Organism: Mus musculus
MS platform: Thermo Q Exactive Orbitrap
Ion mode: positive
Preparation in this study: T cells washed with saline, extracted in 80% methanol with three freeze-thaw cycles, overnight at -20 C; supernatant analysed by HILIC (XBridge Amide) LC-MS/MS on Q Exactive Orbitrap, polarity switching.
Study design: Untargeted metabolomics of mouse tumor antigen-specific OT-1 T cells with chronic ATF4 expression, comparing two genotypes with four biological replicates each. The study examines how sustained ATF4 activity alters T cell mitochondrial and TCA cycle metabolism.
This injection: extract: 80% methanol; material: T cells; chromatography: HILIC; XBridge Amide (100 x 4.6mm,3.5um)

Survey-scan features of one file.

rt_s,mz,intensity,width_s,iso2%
1479,290.2686,5.2e4,18,-
1479,195.1854,4.6e4,20,-
1479,336.3102,3.6e4,16,-
1479,192.1380,2.5e4,102,-
1481,150.1123,1.6e5,480,-
1481,152.1433,1.2e5,126,-
1481,195.1491,8.5e4,101,-
1481,181.1697,5.3e4,20,-
1481,408.3678,3.1e4,21,-
1481,209.2010,2.5e4,23,-
1481,160.0867,2.4e4,69,-
1483,105.0423,7.0e5,74,-
1483,274.2738,2.0e5,19,-
1483,153.1385,1.5e5,108,-
1483,145.0760,5.0e4,41,-
1483,152.1069,4.2e4,94,-
1483,394.3522,4.1e4,21,-
1483,133.0990,3.7e4,18,-
1483,80.9931,3.2e4,145,-
1483,424.3626,3.0e4,16,-
1483,224.1853,2.9e4,293,-
1483,258.2789,2.9e4,18,-
1483,83.0510,2.6e4,12,-
1485,246.2425,1.3e5,19,-
1485,438.3784,3.7e4,19,-
1485,350.3259,3.3e4,21,-
1485,364.3416,2.9e4,23,-
1485,482.4049,2.9e4,18,-
1485,680.4777,2.7e4,11,-
1486,144.1382,5.2e4,35,-
1486,175.1229,3.6e4,61,-
1488,103.1230,2.8e5,25,-
1488,123.0997,9.4e4,103,-
1488,132.1210,3.1e4,21,-
1488,203.1582,3.0e4,175,-
1488,108.0808,3.0e4,56,-
1490,84.0574,2.3e5,12,-
1490,218.2113,1.6e5,23,-
1490,130.1227,8.6e4,196,-
1490,133.0760,6.5e4,43,-
1490,147.0916,4.8e4,49,-
1490,167.1542,4.6e4,36,-
1490,135.0916,3.0e4,64,-
1492,139.1229,6.2e5,45,-
1492,144.0807,7.6e4,49,-
1492,174.1317,2.8e4,22,-
1492,83.0807,2.7e4,14,-
1492,154.1055,2.4e4,248,-
1493,163.0864,5.8e4,101,-
1493,146.0962,5.5e4,52,-
1493,214.2527,2.9e4,71,-
1495,60.0447,6.0e5,7,-
1497,768.5356,7.7e4,10,-
1497,377.2619,3.1e4,12,-
1497,73.0760,2.4e4,11,-
1499,83.0682,8.1e4,8,-
1499,84.0663,3.7e4,5,-
1499,434.3120,3.4e4,18,-
1499,408.3046,3.2e4,20,-
1499,121.0760,2.6e4,68,-
1500,173.1284,2.5e5,31,-
1500,83.0529,9.2e4,7,-
1500,83.0687,9.0e4,11,-
1500,130.1590,5.1e4,40,-
1500,138.1277,3.0e4,46,-
1501,125.0710,6.0e5,12,-
1501,110.0601,2.3e5,297,-
1501,110.0713,5.1e4,52,-
1501,149.1072,2.7e4,91,-
1501,460.2686,2.4e4,12,-
1502,109.0760,2.5e5,299,-
1502,168.1209,2.0e5,38,-
1502,124.0758,7.4e4,140,-
1502,189.2040,4.5e4,34,-
1502,141.1386,4.2e4,38,-
1502,182.1367,2.2e5,53,-
1502,87.0917,8.5e4,17,-
1502,60.0810,7.5e4,28,-
1502,144.9821,4.8e4,44,-
1503,421.3170,3.7e5,11,-
1503,407.3012,1.5e5,9,-
1503,376.2583,1.2e5,11,-
1503,449.3482,1.1e5,4,-
1503,432.2376,7.4e4,16,-
1503,404.2063,5.3e4,12,-
1504,101.1154,3.0e4,40,-
1504,132.1209,2.6e4,13,-
1505,182.1902,2.8e5,105,-
1505,140.1263,6.2e4,44,-
1505,192.1593,4.6e4,24,-
1505,236.1489,2.7e4,5,-
1505,188.2007,2.7e5,157,-
1505,114.1277,9.7e4,47,-
1506,238.0990,3.3e4,48,-
1506,100.1120,4.8e5,5,-
1506,119.0604,2.9e4,63,-
1507,421.3166,3.1e5,2,-
1507,376.2582,1.8e5,2,-
1507,768.5352,1.4e5,3,-
1507,432.2373,1.2e5,3,-
1507,449.3478,1.0e5,2,-
1508,61.0286,1.4e5,35,-
1508,83.0692,7.7e4,6,-
1508,240.1802,7.5e4,24,-
1509,102.0549,5.4e5,27,-
1509,552.6076,1.4e5,18,-
1509,83.0520,8.8e4,3,-
1509,156.1382,1.1e5,43,-
1509,83.0507,6.0e4,4,-
1510,118.1226,4.0e5,35,-
1511,581.6413,4.3e4,15,-
1511,173.1072,2.8e4,120,-
1512,768.5351,1.5e5,3,-
1512,132.0974,5.6e4,4,-
1512,89.0789,5.3e4,57,-
1513,760.5822,7.4e4,5,-
1513,226.1642,5.4e4,24,-
1515,422.3199,9.1e4,7,-
1515,769.5375,8.3e4,4,-
1515,395.2919,6.5e4,4,-
1515,89.1073,2.8e5,15,-
1515,132.0967,6.3e4,24,-
1516,272.2328,2.5e4,22,-
1517,125.0709,6.7e5,14,-
1517,580.6380,8.4e4,36,-
1517,450.3512,3.2e4,18,-
1517,132.1207,2.6e4,3,-
1520,376.2582,2.5e5,3,-
1520,768.5353,1.9e5,7,-
1520,407.3010,1.2e5,7,-
1520,291.9936,3.3e4,23,-
1521,150.1276,2.5e4,5,-
1521,434.3116,2.4e4,9,-
1521,81.0478,6.8e4,4,-
1522,176.0917,2.8e4,26,-
1523,132.0969,7.5e4,11,-
1523,83.0516,9.3e4,6,-
1524,84.0573,3.5e5,35,-
1524,174.1236,2.7e4,28,-
1525,122.0811,5.7e5,24,-
1525,118.0905,2.5e4,13,-
1527,83.0627,3.9e5,8,-
1527,164.1181,2.7e4,73,-
1527,118.0900,2.6e4,26,-
1527,214.1547,2.5e4,14,-
1527,103.0865,2.4e4,35,-
1527,203.1388,2.5e4,7,-
1528,82.0526,4.1e5,25,-
1528,124.0821,3.8e4,18,-
1529,421.3166,3.0e5,2,-
1529,376.2581,2.8e5,2,-
1529,768.5351,1.7e5,4,-
1529,407.3007,1.1e5,2,-
1529,124.0831,4.2e4,5,-
1529,414.2151,3.7e4,5,-
1529,211.1227,2.3e4,5,-
1530,202.1799,9.1e4,56,-
1530,140.0693,3.1e4,15,-
1530,227.1750,7.4e4,31,-
1530,83.0398,3.6e4,22,-
1531,83.0697,9.0e4,2,-
1531,81.0420,7.6e4,3,-
1532,95.0635,5.2e4,21,-
1532,124.0919,3.2e4,5,-
1533,83.0687,1.1e5,4,-
1533,82.0525,4.0e5,2,-
1533,89.1072,3.8e5,15,-
1534,132.1120,3.9e4,8,-
1534,154.1083,2.5e4,22,-
1534,230.1281,2.4e4,27,-
1534,83.0515,7.9e4,11,-
1535,133.1054,7.0e5,4,-
1537,132.0968,8.8e4,17,-
1537,95.0578,6.4e4,15,-
1537,124.0831,5.1e4,5,-
1537,83.0450,2.9e4,12,-
1537,376.2580,2.5e5,5,-
1537,421.3166,1.7e5,2,-
1537,106.0525,5.3e4,38,-
1537,434.3115,4.6e4,5,-
1537,132.1127,2.9e4,2,-
1538,89.1073,4.4e5,10,-
1538,150.1276,2.8e4,22,-
1538,244.1551,2.3e4,11,-
1538,146.0187,2.3e4,13,-
1538,242.1495,2.4e4,28,-
1539,84.0573,3.8e5,19,-
1540,81.0425,8.5e4,11,-
1540,132.1204,3.3e4,12,-
1540,203.1387,2.5e4,11,-
1541,124.0831,4.4e4,4,-
1541,121.0589,2.5e4,8,-
1542,768.5351,9.4e4,6,-
1542,407.3010,8.6e4,6,-
1542,414.2147,5.8e4,8,-
1542,377.2615,5.4e4,5,-
1542,170.1174,2.6e4,34,-
1543,132.0845,2.7e4,14,-
1543,124.0914,3.9e4,13,-
1544,421.3167,1.9e5,6,-
